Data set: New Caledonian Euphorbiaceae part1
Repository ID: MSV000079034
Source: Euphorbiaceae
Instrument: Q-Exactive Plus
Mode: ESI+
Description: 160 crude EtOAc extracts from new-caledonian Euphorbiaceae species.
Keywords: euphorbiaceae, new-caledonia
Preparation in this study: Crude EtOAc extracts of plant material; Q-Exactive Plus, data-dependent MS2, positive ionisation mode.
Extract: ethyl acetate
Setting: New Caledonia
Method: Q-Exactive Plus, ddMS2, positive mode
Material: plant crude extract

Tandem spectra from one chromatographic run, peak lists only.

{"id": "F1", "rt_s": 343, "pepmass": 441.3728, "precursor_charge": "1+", "m_z": [213.1640, 175.1479, 163.1478, 161.1324, 159.1168, 149.1323, 147.1167, 135.1168, 133.1012, 123.1169, 121.1013, 119.0857, 109.1014, 107.0858, 95.0859, 83.0860, 81.0704, 69.0704], "abundance": [25, 28, 26, 45, 35, 35, 38, 45, 30, 42, 45, 30, 86, 43, 78, 37, 46, 100]}

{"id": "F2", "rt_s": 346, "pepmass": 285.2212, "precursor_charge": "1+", "m_z": [285.2209, 267.2104, 213.1635, 199.1480, 173.1324, 171.1166, 159.1165, 147.1167, 145.1010, 135.1167, 133.1010, 131.0854, 121.1012, 119.0856, 107.0857, 105.0700, 95.0858, 93.0702], "abundance": [100, 6, 5, 7, 5, 5, 4, 14, 7, 11, 6, 15, 6, 5, 9, 5, 5, 5]}

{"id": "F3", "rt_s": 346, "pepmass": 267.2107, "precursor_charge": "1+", "m_z": [267.2104, 197.1322, 185.1324, 183.1166, 173.1324, 171.1166, 159.1167, 157.1010, 145.1010, 143.0855, 132.0888, 131.0855, 123.1169, 109.1014, 107.0857, 95.0858, 81.0703, 69.0704], "abundance": [14, 7, 7, 8, 10, 11, 7, 9, 10, 6, 21, 100, 25, 8, 6, 8, 9, 6]}

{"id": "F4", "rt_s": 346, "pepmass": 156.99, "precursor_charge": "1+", "m_z": [142.0777, 133.9746, 125.0026, 115.9642, 106.9922, 97.0079, 92.9484, 74.9381], "abundance": [5, 22, 17, 100, 10, 5, 10, 29]}

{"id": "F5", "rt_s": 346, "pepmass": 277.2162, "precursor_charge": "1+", "m_z": [277.2161, 149.1323, 147.1170, 135.1167, 133.1014, 121.1013, 119.0856, 111.0807, 109.1013, 107.0858, 95.0859, 93.0703, 83.0860, 81.0704, 79.0547, 69.0705, 67.0548, 55.0550], "abundance": [38, 47, 23, 33, 26, 41, 24, 26, 24, 45, 44, 100, 21, 50, 33, 26, 33, 24]}

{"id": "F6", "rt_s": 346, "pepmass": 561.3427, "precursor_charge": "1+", "m_z": [397.2337, 379.2229, 329.1722, 327.1945, 311.1617, 277.1433, 261.1459, 259.1324, 257.1506, 245.1151, 243.1362, 230.1235, 229.1198, 203.1040, 193.0835, 175.1108, 161.0578, 159.0776], "abundance": [32, 17, 16, 4, 5, 5, 27, 5, 5, 7, 5, 7, 100, 16, 15, 4, 7, 5]}

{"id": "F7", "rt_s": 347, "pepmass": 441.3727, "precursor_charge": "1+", "m_z": [201.1632, 175.1481, 173.1326, 161.1324, 159.1164, 149.1324, 147.1165, 135.1169, 133.1011, 123.1169, 121.1014, 119.0855, 109.1014, 107.0858, 95.0859, 83.0860, 81.0703, 69.0705], "abundance": [26, 36, 27, 45, 37, 40, 42, 49, 42, 53, 62, 29, 100, 50, 93, 38, 56, 100]}

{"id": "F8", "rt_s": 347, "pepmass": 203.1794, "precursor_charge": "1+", "m_z": [203.1793, 175.1479, 161.1323, 148.1201, 147.1167, 133.1012, 121.1013, 119.0856, 109.1014, 107.0858, 105.0701, 95.0859, 93.0702, 91.0545, 84.9602, 81.0703, 69.0704, 64.0350], "abundance": [100, 15, 29, 9, 91, 74, 21, 35, 38, 26, 45, 50, 12, 9, 13, 23, 13, 8]}

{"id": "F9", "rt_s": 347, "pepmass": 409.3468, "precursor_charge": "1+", "m_z": [205.1586, 203.1793, 189.1635, 187.1480, 177.1636, 175.1481, 163.1479, 161.1323, 149.1324, 147.1167, 135.1167, 133.1011, 121.1013, 119.0856, 109.1013, 107.0857, 95.0858, 81.0703], "abundance": [56, 100, 32, 26, 78, 36, 38, 21, 57, 27, 23, 29, 52, 19, 41, 51, 68, 28]}

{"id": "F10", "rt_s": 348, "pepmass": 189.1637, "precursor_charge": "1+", "m_z": [189.1637, 161.1324, 148.1200, 147.1168, 146.1091, 145.1013, 133.1012, 121.1013, 119.0857, 109.1014, 107.0858, 105.0702, 95.0859, 91.0545, 83.0860, 81.0704, 69.0705, 55.0550], "abundance": [100, 5, 3, 28, 2, 2, 24, 3, 25, 3, 7, 13, 16, 2, 2, 4, 5, 2]}

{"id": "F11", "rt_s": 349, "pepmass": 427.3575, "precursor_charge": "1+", "m_z": [203.1793, 191.1794, 190.1713, 189.1639, 177.1636, 175.1480, 163.1480, 161.1324, 149.1324, 147.1167, 135.1169, 133.1012, 121.1013, 119.0856, 109.1014, 107.0858, 95.0859, 81.0703], "abundance": [100, 35, 46, 57, 51, 70, 49, 40, 53, 42, 45, 45, 68, 43, 65, 54, 95, 43]}

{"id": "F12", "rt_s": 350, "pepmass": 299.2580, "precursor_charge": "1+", "m_z": [149.1322, 135.1164, 133.1013, 123.1170, 121.1013, 111.1172, 109.1015, 107.0857, 97.1015, 97.0654, 95.0859, 93.0704, 83.0860, 81.0704, 69.0705, 67.0549, 57.0706, 55.0549], "abundance": [20, 22, 21, 23, 34, 30, 42, 27, 88, 17, 64, 21, 92, 71, 100, 32, 29, 45]}

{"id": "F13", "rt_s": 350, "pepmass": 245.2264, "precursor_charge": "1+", "m_z": [245.2263, 175.1482, 163.1481, 161.1324, 149.1324, 147.1168, 135.1169, 133.1013, 121.1014, 119.0857, 109.1014, 107.0858, 105.0702, 95.0859, 93.0703, 91.0547, 81.0704, 67.0548], "abundance": [100, 43, 33, 62, 37, 61, 39, 71, 63, 50, 35, 42, 36, 62, 38, 30, 58, 32]}

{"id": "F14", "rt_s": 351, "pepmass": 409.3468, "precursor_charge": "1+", "m_z": [205.1587, 203.1794, 189.1638, 187.1480, 177.1637, 175.1480, 163.1480, 161.1324, 149.1324, 147.1168, 135.1169, 133.1011, 121.1013, 119.0857, 109.1014, 107.0858, 95.0859, 81.0704], "abundance": [58, 100, 32, 22, 76, 37, 34, 20, 56, 29, 23, 28, 51, 23, 39, 50, 65, 29]}

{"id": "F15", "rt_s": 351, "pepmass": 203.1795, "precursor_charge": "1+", "m_z": [203.1794, 175.1482, 161.1324, 147.1167, 134.1043, 133.1012, 123.1169, 121.1013, 119.0857, 109.1014, 107.0858, 105.0702, 95.0859, 93.0702, 91.0547, 81.0704, 69.0704, 67.0548], "abundance": [100, 13, 29, 79, 8, 93, 9, 21, 39, 38, 30, 43, 48, 12, 11, 24, 13, 6]}

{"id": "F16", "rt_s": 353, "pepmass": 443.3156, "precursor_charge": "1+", "m_z": [191.1429, 187.1479, 175.1482, 173.1324, 169.0860, 163.1481, 161.1325, 149.1325, 147.1168, 135.1168, 133.1012, 123.1169, 121.1013, 119.0856, 109.1015, 107.0858, 95.0859, 81.0704], "abundance": [64, 31, 33, 42, 48, 55, 71, 49, 63, 65, 86, 39, 59, 36, 72, 64, 100, 52]}

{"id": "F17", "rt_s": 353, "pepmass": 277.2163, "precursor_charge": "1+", "m_z": [277.2162, 235.1692, 161.1325, 149.1324, 147.1167, 135.1168, 121.1013, 119.0857, 107.0858, 105.0702, 95.0859, 93.0703, 83.0860, 81.0704, 79.0547, 69.0705, 67.0548, 55.0550], "abundance": [13, 16, 15, 20, 16, 35, 33, 18, 53, 18, 28, 100, 15, 41, 41, 19, 22, 14]}

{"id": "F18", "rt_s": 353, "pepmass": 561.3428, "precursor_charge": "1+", "m_z": [397.2354, 329.2084, 329.1712, 297.2134, 297.1822, 230.1237, 229.1199, 161.0572, 159.0781, 64.0276, 64.0238], "abundance": [3, 4, 4, 3, 54, 7, 100, 15, 3, 11, 13]}

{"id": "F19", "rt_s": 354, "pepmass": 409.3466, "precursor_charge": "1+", "m_z": [205.1586, 203.1793, 189.1638, 187.1481, 177.1636, 175.1480, 163.1481, 163.1117, 149.1324, 147.1168, 135.1169, 133.1011, 121.1013, 119.0857, 109.1014, 107.0858, 95.0859, 81.0703], "abundance": [83, 42, 25, 29, 83, 35, 21, 20, 39, 21, 25, 28, 52, 19, 46, 100, 84, 24]}

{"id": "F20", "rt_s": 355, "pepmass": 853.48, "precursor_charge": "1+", "m_z": [439.2358, 438.2330, 437.2296, 187.0363], "abundance": [28, 100, 85, 6]}

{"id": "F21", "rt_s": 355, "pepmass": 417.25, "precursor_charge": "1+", "m_z": [192.1828, 191.1799, 190.1670, 167.0596, 166.0579, 165.0546], "abundance": [6, 5, 3, 13, 67, 100]}

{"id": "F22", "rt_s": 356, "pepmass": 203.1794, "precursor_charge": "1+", "m_z": [203.1793, 175.1483, 161.1324, 148.1198, 147.1167, 133.1011, 121.1011, 119.0856, 109.1014, 107.0857, 105.0701, 95.0858, 93.0701, 91.0545, 84.9601, 81.0703, 69.0704, 63.9598], "abundance": [100, 7, 27, 8, 84, 55, 19, 35, 31, 22, 41, 35, 10, 8, 13, 32, 17, 10]}

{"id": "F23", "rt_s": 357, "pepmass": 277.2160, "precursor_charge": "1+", "m_z": [277.2160, 151.1117, 135.1167, 133.1012, 121.1014, 119.0857, 109.1013, 107.0858, 105.0701, 95.0859, 95.0495, 93.0702, 81.0703, 81.0340, 79.0547, 69.0705, 67.0548, 55.0549], "abundance": [42, 31, 27, 32, 36, 25, 31, 59, 33, 48, 51, 100, 73, 49, 57, 52, 64, 27]}

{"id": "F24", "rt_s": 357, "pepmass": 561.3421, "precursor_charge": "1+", "m_z": [397.2361, 379.2224, 329.2067, 329.1716, 327.1927, 311.1626, 261.1459, 259.1676, 245.1145, 243.1351, 229.1200, 203.1042, 193.0833, 189.0883, 175.0728, 161.0573, 63.9964, 63.9929], "abundance": [32, 9, 8, 37, 9, 9, 23, 7, 7, 20, 73, 8, 53, 16, 9, 100, 60, 15]}

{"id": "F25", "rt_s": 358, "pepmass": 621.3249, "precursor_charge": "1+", "m_z": [621.3243, 442.2671, 441.2615, 420.2059, 419.2041, 225.1096, 217.1592, 204.0560, 203.0525], "abundance": [11, 5, 28, 6, 45, 21, 5, 3, 100]}

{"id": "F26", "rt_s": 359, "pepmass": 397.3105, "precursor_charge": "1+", "m_z": [253.1952, 203.1793, 191.1793, 161.1324, 159.1170, 149.1325, 147.1168, 137.1326, 135.1167, 133.1013, 123.1168, 121.1013, 119.0856, 109.1015, 107.0858, 95.0858, 81.0704, 69.0705], "abundance": [26, 24, 23, 100, 17, 22, 85, 22, 30, 31, 20, 41, 25, 38, 22, 47, 29, 24]}

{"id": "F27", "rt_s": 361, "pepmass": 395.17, "m_z": [312.1194, 311.1168, 182.1536, 99.0999, 98.0967, 63.9233], "abundance": [6, 54, 17, 4, 100, 9]}

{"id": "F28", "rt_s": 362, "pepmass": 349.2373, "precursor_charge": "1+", "m_z": [349.2355, 299.1999, 289.2158, 271.2050, 243.2106, 193.1222, 173.1326, 161.1324, 149.1323, 147.1163, 135.1167, 121.1012, 109.1014, 107.0856, 95.0857, 95.0495, 93.0701, 81.0702], "abundance": [55, 34, 32, 47, 100, 35, 22, 72, 23, 35, 50, 54, 56, 32, 36, 31, 22, 22]}

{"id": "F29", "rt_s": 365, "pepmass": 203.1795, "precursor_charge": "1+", "m_z": [203.1794, 175.1482, 161.1323, 148.1197, 147.1168, 133.1012, 123.1170, 121.1013, 119.0857, 109.1014, 107.0858, 105.0701, 95.0859, 93.0703, 91.0549, 84.9601, 81.0704, 69.0705], "abundance": [100, 9, 29, 6, 88, 61, 10, 25, 52, 41, 24, 36, 44, 11, 7, 13, 28, 13]}

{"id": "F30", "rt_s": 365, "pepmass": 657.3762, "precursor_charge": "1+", "m_z": [657.3761, 613.3864, 203.0313], "abundance": [51, 6, 100]}

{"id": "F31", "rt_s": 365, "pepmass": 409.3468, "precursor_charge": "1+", "m_z": [205.1586, 203.1792, 189.1637, 187.1482, 177.1637, 175.1480, 163.1481, 161.1324, 149.1324, 147.1165, 135.1167, 133.1012, 121.1013, 119.0857, 109.1014, 107.0858, 95.0859, 81.0704], "abundance": [40, 83, 87, 48, 61, 46, 59, 33, 53, 37, 34, 41, 57, 39, 56, 64, 100, 44]}

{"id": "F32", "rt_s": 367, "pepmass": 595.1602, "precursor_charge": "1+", "m_z": [595.1598, 581.1401, 580.1359, 579.1289, 551.1331, 549.1174, 464.1075, 463.1016, 448.0786, 445.0928, 430.0664, 404.0883, 403.0806, 297.0742, 135.0440, 133.0648, 64.0005, 63.9967], "abundance": [100, 2, 12, 2, 1, 3, 1, 10, 2, 1, 2, 2, 2, 2, 19, 1, 1, 2]}

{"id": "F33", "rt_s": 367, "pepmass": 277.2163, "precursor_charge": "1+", "m_z": [277.2159, 161.1328, 147.1168, 135.1169, 133.1010, 121.1014, 119.0857, 109.1012, 107.0858, 105.0702, 95.0860, 93.0702, 91.0548, 83.0861, 81.0703, 79.0547, 69.0705, 67.0548], "abundance": [30, 20, 20, 27, 17, 33, 20, 21, 63, 24, 35, 100, 16, 16, 44, 42, 29, 33]}

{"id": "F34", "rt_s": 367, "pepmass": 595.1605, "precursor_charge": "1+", "m_z": [595.1598, 581.1408, 580.1356, 579.1269, 551.1295, 550.1234, 549.1175, 464.1065, 463.1020, 448.0793, 445.0921, 430.0705, 404.0868, 403.0829, 297.0764, 136.0476, 135.0440, 133.0648], "abundance": [100, 8, 12, 3, 2, 2, 4, 4, 10, 2, 2, 2, 2, 2, 3, 2, 26, 2]}

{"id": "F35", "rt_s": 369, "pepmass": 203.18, "m_z": [203.1794, 161.1324, 160.1243, 148.1199, 147.1167, 133.1011, 121.1013, 119.0856, 109.1014, 107.0857, 105.0701, 95.0858, 93.0703, 84.9601, 83.0860, 81.0703, 69.0705, 64.0333], "abundance": [94, 30, 8, 9, 100, 61, 19, 29, 24, 17, 31, 31, 7, 8, 7, 40, 16, 7]}

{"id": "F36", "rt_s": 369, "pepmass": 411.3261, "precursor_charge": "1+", "m_z": [203.1790, 191.1794, 189.1637, 177.1637, 175.1481, 163.1480, 149.1325, 147.1168, 135.1167, 133.1012, 121.1013, 119.0857, 109.1014, 107.0857, 95.0858, 83.0860, 81.0703, 69.0704], "abundance": [21, 23, 100, 50, 56, 25, 23, 26, 40, 41, 81, 70, 39, 59, 63, 73, 30, 21]}

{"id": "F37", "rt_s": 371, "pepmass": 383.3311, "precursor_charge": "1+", "m_z": [191.1793, 189.1637, 175.1480, 163.1480, 161.1323, 149.1324, 147.1166, 135.1168, 133.1011, 123.1168, 121.1012, 119.0856, 109.1014, 107.0858, 105.0701, 95.0858, 93.0702, 81.0704], "abundance": [64, 30, 62, 47, 73, 62, 45, 64, 55, 34, 83, 77, 71, 69, 39, 100, 37, 72]}

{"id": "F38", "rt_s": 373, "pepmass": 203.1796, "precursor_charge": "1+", "m_z": [203.1795, 175.1484, 161.1324, 148.1198, 147.1168, 133.1012, 123.1170, 121.1014, 119.0857, 109.1014, 107.0858, 105.0702, 95.0859, 93.0703, 91.0545, 84.9601, 81.0704, 69.0705], "abundance": [100, 10, 26, 5, 61, 51, 8, 16, 29, 31, 24, 29, 41, 11, 6, 8, 19, 9]}

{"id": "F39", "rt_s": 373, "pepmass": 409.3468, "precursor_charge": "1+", "m_z": [205.1589, 203.1794, 189.1638, 187.1482, 177.1637, 175.1482, 163.1482, 161.1325, 149.1325, 147.1169, 135.1169, 133.1013, 121.1014, 119.0858, 109.1015, 107.0859, 95.0859, 81.0704], "abundance": [29, 65, 81, 43, 48, 43, 44, 30, 50, 28, 38, 33, 52, 30, 53, 58, 100, 42]}

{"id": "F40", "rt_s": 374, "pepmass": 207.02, "m_z": [184.0013, 133.9747, 115.9642, 95.0859], "abundance": [4, 28, 100, 13]}

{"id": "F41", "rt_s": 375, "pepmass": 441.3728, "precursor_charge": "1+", "m_z": [215.1791, 173.1325, 161.1324, 159.1166, 149.1323, 147.1166, 135.1166, 133.1010, 123.1169, 121.1013, 119.0856, 109.1013, 107.0856, 95.0859, 93.0702, 83.0859, 81.0703, 69.0704], "abundance": [28, 33, 48, 35, 33, 44, 50, 40, 42, 62, 37, 100, 47, 94, 29, 40, 56, 82]}

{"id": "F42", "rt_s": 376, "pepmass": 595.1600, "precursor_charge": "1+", "m_z": [595.1597, 580.1386, 579.1293, 563.1357, 551.1346, 550.1242, 549.1171, 463.1056, 429.1329, 321.9052, 179.9637, 135.0439, 119.0858, 109.1010, 86.0967, 69.0706, 65.9710, 55.9864], "abundance": [100, 3, 1, 1, 1, 4, 20, 1, 3, 1, 1, 13, 1, 1, 1, 1, 1, 1]}

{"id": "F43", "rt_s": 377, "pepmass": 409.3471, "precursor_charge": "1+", "m_z": [205.1589, 203.1795, 189.1636, 187.1478, 177.1637, 175.1481, 163.1482, 161.1324, 149.1325, 147.1169, 135.1170, 133.1012, 121.1013, 119.0857, 109.1014, 107.0858, 95.0859, 81.0704], "abundance": [26, 31, 45, 27, 46, 37, 33, 29, 44, 33, 32, 31, 58, 31, 59, 73, 100, 37]}

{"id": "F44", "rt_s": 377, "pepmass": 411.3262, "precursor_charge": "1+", "m_z": [203.1795, 191.1795, 189.1638, 177.1638, 175.1482, 163.1482, 149.1324, 147.1168, 135.1169, 133.1013, 121.1014, 119.0857, 109.1015, 107.0859, 95.0859, 83.0860, 81.0704, 69.0705], "abundance": [17, 19, 100, 42, 48, 23, 20, 21, 31, 35, 72, 50, 30, 53, 53, 65, 24, 19]}

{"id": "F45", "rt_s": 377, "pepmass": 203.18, "m_z": [203.1795, 175.1482, 161.1326, 148.1205, 147.1168, 134.1045, 133.1013, 121.1013, 119.0857, 109.1015, 107.0858, 105.0702, 95.0859, 93.0704, 84.9602, 83.0859, 81.0703, 69.0705], "abundance": [100, 9, 33, 6, 70, 6, 55, 18, 41, 29, 16, 35, 38, 9, 12, 7, 14, 8]}

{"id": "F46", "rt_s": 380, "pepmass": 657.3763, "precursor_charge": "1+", "m_z": [657.3765, 613.3824, 566.3696, 497.8068, 477.3304, 227.1998, 203.0314, 112.9475, 89.0601, 57.0705], "abundance": [100, 4, 2, 2, 14, 21, 40, 2, 5, 2]}

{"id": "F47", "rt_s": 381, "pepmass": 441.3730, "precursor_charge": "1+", "m_z": [255.2103, 191.1795, 175.1481, 161.1325, 159.1165, 149.1325, 147.1164, 137.1321, 135.1167, 133.1012, 123.1168, 121.1013, 119.0857, 109.1014, 107.0858, 95.0858, 81.0703, 69.0705], "abundance": [25, 29, 29, 34, 32, 27, 35, 26, 48, 26, 38, 46, 28, 80, 47, 100, 54, 37]}

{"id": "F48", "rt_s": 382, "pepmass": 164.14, "m_z": [164.1432, 131.9742, 113.9638, 107.0859, 100.0246, 90.9481, 72.9377], "abundance": [100, 18, 57, 3, 2, 6, 15]}

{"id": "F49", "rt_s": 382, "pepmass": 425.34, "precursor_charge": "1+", "m_z": [191.1794, 189.1636, 177.1637, 175.1479, 161.1324, 149.1324, 147.1168, 135.1168, 133.1010, 123.1168, 121.1012, 119.0856, 109.1013, 107.0857, 105.0702, 95.0858, 81.0703, 63.9286], "abundance": [53, 56, 33, 69, 45, 47, 44, 61, 44, 33, 67, 77, 75, 71, 76, 100, 58, 37]}

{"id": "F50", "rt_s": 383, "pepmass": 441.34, "m_z": [203.1792, 191.1793, 189.1640, 187.1477, 161.1322, 159.1166, 149.1324, 147.1167, 137.1324, 135.1168, 133.1010, 123.1168, 121.1012, 119.0856, 109.1013, 107.0857, 95.0858, 81.0703], "abundance": [21, 22, 25, 29, 34, 25, 32, 33, 50, 44, 35, 45, 44, 32, 80, 44, 100, 55]}

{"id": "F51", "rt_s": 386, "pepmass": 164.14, "m_z": [164.1432, 135.0439, 131.9742, 113.9638, 107.0857, 100.0247, 90.9480, 72.9376], "abundance": [100, 3, 15, 49, 2, 2, 6, 13]}

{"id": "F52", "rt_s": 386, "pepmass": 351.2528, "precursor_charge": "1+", "m_z": [259.2055, 161.1325, 159.1164, 147.1165, 135.1168, 133.1012, 131.0854, 121.1012, 119.0856, 109.1011, 107.0858, 105.0701, 95.0859, 93.0702, 91.0546, 81.0704, 79.0546, 67.0548], "abundance": [83, 45, 37, 100, 65, 88, 53, 63, 63, 33, 68, 60, 44, 75, 33, 56, 40, 43]}

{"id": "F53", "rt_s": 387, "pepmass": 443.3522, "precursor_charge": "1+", "m_z": [175.1479, 173.1325, 161.1323, 145.1013, 142.9387, 135.1169, 133.1011, 123.1170, 121.1010, 119.0860, 109.1012, 107.0857, 105.0702, 95.0857, 93.0701, 83.0859, 81.0703, 69.0705], "abundance": [30, 26, 32, 32, 49, 44, 28, 35, 48, 43, 73, 56, 35, 100, 30, 27, 64, 44]}

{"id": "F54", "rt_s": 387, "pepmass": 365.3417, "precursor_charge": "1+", "m_z": [135.1168, 133.1014, 123.1169, 121.1015, 111.1170, 109.1014, 107.0858, 97.1015, 95.0857, 93.0703, 91.0545, 83.0860, 81.0703, 71.0860, 69.0704, 67.0548, 57.0706, 55.0549], "abundance": [28, 17, 16, 31, 22, 34, 19, 93, 54, 17, 15, 91, 54, 26, 100, 31, 37, 43]}

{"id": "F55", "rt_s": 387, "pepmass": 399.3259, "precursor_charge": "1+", "m_z": [203.1792, 191.1793, 161.1324, 149.1322, 147.1167, 137.1323, 135.1166, 133.1013, 123.1168, 121.1011, 109.1014, 107.0857, 95.0858, 83.0860, 81.0703, 71.0860, 69.0704, 57.0705], "abundance": [15, 17, 21, 21, 19, 84, 27, 17, 45, 25, 56, 19, 100, 14, 68, 17, 17, 17]}

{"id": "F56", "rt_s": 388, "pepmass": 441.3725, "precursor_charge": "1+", "m_z": [203.1792, 189.1630, 161.1319, 159.1165, 149.1323, 147.1164, 135.1165, 133.1009, 125.0960, 123.1168, 121.1010, 119.0854, 109.1013, 107.0857, 95.0858, 81.0702, 69.0703, 67.0548], "abundance": [23, 23, 27, 22, 28, 32, 39, 31, 26, 31, 52, 29, 100, 48, 76, 44, 34, 19]}

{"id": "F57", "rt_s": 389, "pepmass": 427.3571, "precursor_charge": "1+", "m_z": [189.1636, 175.1478, 161.1326, 159.1168, 149.1324, 147.1167, 135.1167, 133.1014, 123.1166, 121.1012, 119.0856, 109.1014, 107.0858, 95.0859, 93.0703, 83.0859, 81.0704, 69.0705], "abundance": [35, 24, 39, 22, 30, 44, 38, 38, 30, 56, 37, 61, 67, 100, 28, 30, 60, 35]}

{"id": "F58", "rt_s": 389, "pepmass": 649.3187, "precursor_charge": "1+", "m_z": [649.3137, 537.2261, 471.2631, 470.2484, 469.2448, 467.2314, 453.2527, 392.1144, 271.0121, 227.0568, 227.0216, 203.0217, 201.0428, 189.0061, 178.0585, 177.0544, 173.0109, 145.0286], "abundance": [100, 4, 6, 3, 22, 5, 7, 11, 7, 5, 8, 5, 3, 8, 3, 43, 4, 4]}

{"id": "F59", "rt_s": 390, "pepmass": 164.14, "m_z": [164.1432, 140.9844, 131.9742, 113.9638, 107.0858, 93.0702, 90.9481, 81.0704, 72.9376, 63.9852], "abundance": [100, 2, 17, 55, 3, 2, 6, 2, 15, 3]}

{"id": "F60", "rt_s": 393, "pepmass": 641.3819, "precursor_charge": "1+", "m_z": [641.3814, 598.3983, 597.3923, 187.0367], "abundance": [100, 7, 28, 90]}

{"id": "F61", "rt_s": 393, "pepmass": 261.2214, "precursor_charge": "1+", "m_z": [261.2212, 243.2106, 215.1794, 163.1481, 149.1325, 147.1169, 145.1011, 135.1169, 121.1013, 119.0857, 109.1014, 107.0858, 105.0702, 95.0859, 93.0703, 81.0704, 79.0547, 67.0548], "abundance": [66, 49, 45, 47, 62, 26, 31, 75, 90, 30, 36, 87, 27, 72, 100, 71, 55, 51]}

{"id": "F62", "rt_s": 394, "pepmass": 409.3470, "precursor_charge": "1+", "m_z": [205.1587, 203.1794, 189.1638, 187.1482, 177.1637, 175.1482, 163.1483, 149.1325, 147.1169, 135.1167, 133.1013, 121.1013, 119.0858, 109.1015, 107.0859, 95.0860, 93.0704, 81.0704], "abundance": [37, 58, 75, 42, 54, 45, 45, 56, 36, 38, 35, 63, 38, 67, 78, 100, 31, 50]}

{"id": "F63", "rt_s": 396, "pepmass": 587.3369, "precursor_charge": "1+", "m_z": [587.3353, 570.3290, 569.3250, 501.2620, 436.2200, 435.2162, 99.0807], "abundance": [6, 6, 18, 5, 18, 100, 6]}

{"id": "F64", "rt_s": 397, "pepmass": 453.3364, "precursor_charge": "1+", "m_z": [453.3381, 435.3260, 407.3308, 221.1537, 217.1587, 203.1795, 189.1639, 187.1483, 175.1481, 161.1324, 149.1326, 133.1011, 123.1169, 121.1015, 119.0858, 109.1014, 107.0858, 95.0860], "abundance": [100, 24, 38, 64, 28, 38, 46, 24, 34, 26, 30, 25, 21, 36, 24, 26, 55, 62]}

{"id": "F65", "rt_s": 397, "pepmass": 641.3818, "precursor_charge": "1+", "m_z": [641.3816, 597.3901, 477.3337, 187.0367, 93.0709, 64.0345, 64.0310], "abundance": [100, 2, 15, 64, 2, 24, 4]}

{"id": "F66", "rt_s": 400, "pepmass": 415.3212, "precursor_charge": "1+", "m_z": [205.1588, 191.1430, 177.1275, 173.1324, 163.1480, 159.1168, 149.1324, 147.1167, 145.1012, 135.1168, 133.1012, 121.1014, 119.0857, 109.1014, 107.0858, 95.0859, 93.0703, 81.0704], "abundance": [48, 100, 55, 72, 40, 58, 56, 61, 38, 76, 52, 70, 38, 68, 52, 91, 37, 48]}

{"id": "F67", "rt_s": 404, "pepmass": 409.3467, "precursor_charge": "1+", "m_z": [409.3466, 255.2105, 215.1789, 203.1792, 189.1635, 187.1478, 177.1636, 175.1479, 163.1480, 149.1323, 147.1166, 135.1167, 133.1013, 121.1012, 109.1012, 107.0857, 95.0858, 81.0703], "abundance": [50, 56, 38, 45, 48, 33, 36, 36, 93, 100, 56, 45, 37, 57, 46, 66, 94, 58]}

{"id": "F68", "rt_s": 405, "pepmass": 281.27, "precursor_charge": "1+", "m_z": [263.2367, 245.2260, 147.1167, 133.1012, 123.1169, 121.1013, 114.0915, 109.1014, 107.0857, 97.1015, 95.0859, 93.0702, 83.0860, 81.0703, 69.0704, 67.0548, 57.0706, 55.0549], "abundance": [23, 27, 23, 25, 32, 24, 20, 66, 21, 47, 100, 20, 74, 90, 77, 47, 34, 33]}

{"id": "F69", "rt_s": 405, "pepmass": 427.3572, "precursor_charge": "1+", "m_z": [203.1793, 189.1636, 187.1481, 175.1481, 161.1324, 147.1168, 135.1167, 133.1011, 123.1169, 121.1013, 119.0857, 109.1014, 107.0858, 105.0701, 95.0859, 83.0860, 81.0704, 69.0705], "abundance": [19, 37, 22, 38, 35, 23, 17, 26, 19, 32, 40, 43, 39, 16, 100, 17, 55, 20]}

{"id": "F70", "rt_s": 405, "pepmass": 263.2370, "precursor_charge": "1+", "m_z": [263.2366, 245.2262, 161.1323, 147.1167, 137.1324, 133.1011, 123.1169, 121.1012, 119.0856, 109.1014, 107.0858, 95.0859, 93.0703, 83.0860, 81.0704, 69.0705, 67.0548, 57.0706], "abundance": [29, 21, 12, 16, 13, 16, 31, 18, 13, 61, 15, 100, 19, 17, 94, 16, 59, 15]}

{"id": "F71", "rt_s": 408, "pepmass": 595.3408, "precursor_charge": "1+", "m_z": [571.3253, 532.3033, 531.2981, 530.2862, 529.2826, 513.2529, 512.2746, 511.2716, 497.2523, 496.2471, 495.2402, 494.2314, 481.2162, 480.2169], "abundance": [4, 9, 46, 21, 100, 10, 14, 71, 6, 21, 33, 5, 5, 21]}

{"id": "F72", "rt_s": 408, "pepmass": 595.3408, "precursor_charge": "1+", "m_z": [533.2957, 532.3024, 531.2887, 530.2867, 529.2834, 515.2562, 514.2557, 513.2668, 512.2758, 511.2724, 498.2463, 497.2444, 496.2464, 495.2410, 494.2324, 482.2138, 481.2204, 480.2175], "abundance": [22, 28, 79, 59, 100, 4, 4, 38, 39, 67, 7, 22, 40, 39, 7, 10, 13, 28]}

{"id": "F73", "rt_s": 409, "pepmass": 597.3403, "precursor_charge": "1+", "m_z": [534.2969, 533.2956, 532.2918, 531.2802, 530.2872, 529.2839, 515.2556, 514.2715, 513.2689, 512.2754, 511.2625, 498.2439, 497.2391, 496.2433, 495.2373, 482.2146, 481.2192, 63.9182], "abundance": [7, 45, 33, 100, 42, 8, 7, 19, 73, 33, 4, 21, 39, 22, 6, 18, 10, 15]}

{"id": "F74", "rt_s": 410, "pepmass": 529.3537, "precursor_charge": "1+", "m_z": [466.2976, 465.2995, 447.2877, 395.2549, 345.2029, 329.2101, 327.1934, 311.1984, 261.1472, 245.1165, 243.1377, 230.1246, 229.1207, 177.0894, 160.0866, 159.0785, 80.0241], "abundance": [5, 29, 10, 6, 3, 6, 3, 6, 17, 3, 4, 5, 100, 5, 3, 6, 5]}
